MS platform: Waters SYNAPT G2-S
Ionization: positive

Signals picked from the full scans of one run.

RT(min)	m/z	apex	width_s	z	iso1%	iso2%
13.77	967.733	3.4e2	3	-	-	-
13.77	784.577	3.3e2	6	-	-	-
13.77	947.794	3.0e2	1	-	-	-
13.77	686.540	2.8e2	3	-	-	-
13.77	901.708	2.5e2	2	-	-	-
13.77	1158.804	3.6e2	6	-	-	-
13.77	853.604	2.7e2	1	-	-	-
13.77	656.555	2.4e2	1	-	-	-
13.77	686.559	2.3e2	3	-	-	-
13.78	474.402	4.5e2	7	-	-	-
13.78	431.394	4.0e2	8	-	-	-
13.78	913.728	3.9e2	3	-	-	-
13.78	897.680	3.2e2	3	-	-	-
13.78	505.390	2.6e2	3	-	-	-
13.78	385.296	2.5e2	2	-	-	-
13.78	787.580	5.3e2	4	-	-	-
13.78	771.600	5.3e2	5	-	-	-
13.78	639.497	5.1e2	5	-	-	-
13.78	256.264	4.7e2	9	-	-	-
13.78	813.592	4.4e2	7	-	-	-
13.78	768.662	4.2e2	9	-	-	-
13.78	969.741	3.7e2	4	1	80	-
13.78	604.536	3.6e2	4	-	-	-
13.78	942.706	3.0e2	2	-	-	-
13.78	968.710	2.4e2	5	-	-	-
13.78	827.647	2.4e2	1	-	-	-
13.79	301.287	5.2e2	4	-	-	-
13.79	955.721	4.8e2	9	-	-	-
13.79	482.401	4.1e2	5	-	-	-
13.79	801.584	3.6e2	8	-	-	-
13.79	817.570	3.4e2	7	-	-	-
13.79	945.795	3.3e2	2	-	-	-
13.79	630.558	2.8e2	2	-	-	-
13.79	581.542	3.3e2	8	-	-	-
13.79	785.563	3.3e2	9	-	-	-
13.79	985.739	3.1e2	8	-	-	-
13.79	659.520	3.1e2	3	-	-	-
13.79	914.749	2.6e2	8	-	-	-
13.79	834.616	2.4e2	4	-	-	-
13.79	413.268	5.3e2	11	-	-	-
